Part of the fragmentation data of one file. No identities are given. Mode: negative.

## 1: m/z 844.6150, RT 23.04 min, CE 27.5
mass/charge | rel_int
61.9883 | 1.00
98.3345 | 0.02

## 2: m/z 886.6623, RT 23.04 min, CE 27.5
mass/charge | rel_int
61.9883 | 1.00
98.3377 | 0.02

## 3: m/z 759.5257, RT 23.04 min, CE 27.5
mass/charge | rel_int
61.9883 | 1.00
87.0088 | 0.03
125.0974 | 0.03
171.1024 | 0.03
255.2336 | 0.03

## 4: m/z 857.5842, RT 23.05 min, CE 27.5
mass/charge | rel_int
61.9883 | 1.00
68.8261 | 0.04
72.9931 | 0.07
75.0087 | 0.17
98.3350 | 0.04

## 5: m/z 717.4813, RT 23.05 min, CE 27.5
mass/charge | rel_int
61.9883 | 1.00
98.3338 | 0.08
125.0970 | 0.10

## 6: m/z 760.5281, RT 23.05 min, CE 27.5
mass/charge | rel_int
61.9883 | 1.00
125.0975 | 0.03
187.0979 | 0.01

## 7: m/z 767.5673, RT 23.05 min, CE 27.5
mass/charge | rel_int
61.9883 | 1.00
125.0972 | 0.05
255.2330 | 0.08
269.2121 | 0.05

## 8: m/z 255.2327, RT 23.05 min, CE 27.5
mass/charge | rel_int
61.9882 | 0.01
237.1493 | 0.02
255.2328 | 1.00

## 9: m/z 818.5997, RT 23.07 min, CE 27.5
mass/charge | rel_int
61.9883 | 1.00

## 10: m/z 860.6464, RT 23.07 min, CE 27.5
mass/charge | rel_int
61.9883 | 1.00
98.3355 | 0.02
112.9855 | 0.02

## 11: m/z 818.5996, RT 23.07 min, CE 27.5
mass/charge | rel_int
61.9883 | 1.00
98.3377 | 0.02

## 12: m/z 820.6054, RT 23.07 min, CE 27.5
mass/charge | rel_int
61.9883 | 1.00
68.9956 | 0.03
72.9930 | 0.05
112.9857 | 0.08
281.2488 | 0.04

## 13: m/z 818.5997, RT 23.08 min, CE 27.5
mass/charge | rel_int
61.9883 | 1.00
112.9856 | 0.01

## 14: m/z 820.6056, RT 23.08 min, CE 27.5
mass/charge | rel_int
61.9883 | 1.00
68.9956 | 0.04
112.9854 | 0.07
125.0971 | 0.05

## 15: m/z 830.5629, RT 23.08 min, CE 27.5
mass/charge | rel_int
61.9883 | 1.00
72.9931 | 0.05
98.3374 | 0.02

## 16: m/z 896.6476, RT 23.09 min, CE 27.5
mass/charge | rel_int
98.3346 | 0.82
112.9854 | 1.00

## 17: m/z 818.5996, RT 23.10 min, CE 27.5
mass/charge | rel_int
61.9883 | 1.00

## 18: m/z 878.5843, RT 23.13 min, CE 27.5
mass/charge | rel_int
61.9883 | 1.00
98.3340 | 0.03

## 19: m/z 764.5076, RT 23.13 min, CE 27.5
mass/charge | rel_int
61.9883 | 1.00
125.0972 | 0.04

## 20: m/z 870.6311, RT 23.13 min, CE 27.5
mass/charge | rel_int
61.9883 | 1.00
98.3353 | 0.02

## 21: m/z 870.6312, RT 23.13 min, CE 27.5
mass/charge | rel_int
61.9883 | 1.00
98.3366 | 0.02

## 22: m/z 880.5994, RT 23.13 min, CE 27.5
mass/charge | rel_int
61.9883 | 1.00
146.9658 | 0.06

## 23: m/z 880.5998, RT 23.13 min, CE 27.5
mass/charge | rel_int
61.9883 | 1.00
98.3366 | 0.03
146.9660 | 0.04

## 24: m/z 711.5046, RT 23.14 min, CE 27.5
mass/charge | rel_int
61.9883 | 1.00
125.0973 | 0.39
255.2322 | 0.33
283.2641 | 0.27

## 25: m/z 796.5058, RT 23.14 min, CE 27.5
mass/charge | rel_int
61.9883 | 1.00
98.3326 | 0.01
125.0975 | 0.01

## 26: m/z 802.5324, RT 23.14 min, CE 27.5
mass/charge | rel_int
61.9883 | 1.00
98.3349 | 0.02

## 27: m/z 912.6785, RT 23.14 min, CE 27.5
mass/charge | rel_int
98.3313 | 1.00

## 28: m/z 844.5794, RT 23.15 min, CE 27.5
mass/charge | rel_int
61.9883 | 1.00

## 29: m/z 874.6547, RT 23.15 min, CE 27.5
mass/charge | rel_int
61.9883 | 1.00
63.9925 | 0.03

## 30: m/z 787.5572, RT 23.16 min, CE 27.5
mass/charge | rel_int
61.9883 | 1.00
72.9931 | 0.05

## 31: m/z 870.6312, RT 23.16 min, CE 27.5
mass/charge | rel_int
61.9883 | 1.00

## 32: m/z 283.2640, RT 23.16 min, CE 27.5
mass/charge | rel_int
237.2224 | 0.04
283.2637 | 1.00

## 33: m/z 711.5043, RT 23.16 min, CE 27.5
mass/charge | rel_int
61.9883 | 1.00
98.3331 | 0.33
125.0970 | 0.50

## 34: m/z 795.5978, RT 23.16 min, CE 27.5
mass/charge | rel_int
61.9883 | 1.00
125.0970 | 0.04
255.2325 | 0.03

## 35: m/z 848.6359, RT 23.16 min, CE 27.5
mass/charge | rel_int
61.9883 | 1.00
63.9924 | 0.04
98.3349 | 0.04

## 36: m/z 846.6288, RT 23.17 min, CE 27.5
mass/charge | rel_int
61.9883 | 1.00
98.3336 | 0.02

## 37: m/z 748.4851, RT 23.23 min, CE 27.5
mass/charge | rel_int
61.9883 | 1.00
98.3343 | 0.06

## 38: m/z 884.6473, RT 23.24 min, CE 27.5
mass/charge | rel_int
61.9883 | 1.00
98.3363 | 0.05
146.9658 | 0.06

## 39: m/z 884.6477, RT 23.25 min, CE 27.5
mass/charge | rel_int
61.9883 | 1.00
98.3344 | 0.06
146.9657 | 0.05

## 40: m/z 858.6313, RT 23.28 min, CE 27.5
mass/charge | rel_int
61.9883 | 1.00
72.9931 | 0.03
98.3358 | 0.04

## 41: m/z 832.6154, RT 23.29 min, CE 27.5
mass/charge | rel_int
61.9883 | 1.00
98.3353 | 0.05

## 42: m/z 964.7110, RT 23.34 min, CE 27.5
mass/charge | rel_int
98.3362 | 0.82
146.9660 | 1.00

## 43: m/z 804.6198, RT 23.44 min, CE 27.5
mass/charge | rel_int
61.9883 | 1.00
98.3364 | 0.08

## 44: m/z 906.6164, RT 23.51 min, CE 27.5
mass/charge | rel_int
98.3369 | 0.68
146.9659 | 1.00

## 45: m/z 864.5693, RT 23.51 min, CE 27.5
mass/charge | rel_int
61.9883 | 1.00
98.3365 | 0.09

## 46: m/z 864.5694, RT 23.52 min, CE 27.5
mass/charge | rel_int
61.9883 | 1.00
98.3363 | 0.07
146.9659 | 0.08

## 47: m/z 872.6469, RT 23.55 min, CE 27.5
mass/charge | rel_int
61.9883 | 1.00
98.3350 | 0.02

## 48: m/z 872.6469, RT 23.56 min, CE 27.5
mass/charge | rel_int
61.9883 | 1.00
98.3359 | 0.01

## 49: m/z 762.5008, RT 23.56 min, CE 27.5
mass/charge | rel_int
61.9883 | 1.00
98.3363 | 0.01

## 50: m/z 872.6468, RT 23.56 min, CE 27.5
mass/charge | rel_int
61.9883 | 1.00
98.3365 | 0.02

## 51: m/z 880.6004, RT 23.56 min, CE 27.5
mass/charge | rel_int
61.9883 | 1.00
98.3352 | 0.06
146.9657 | 0.07
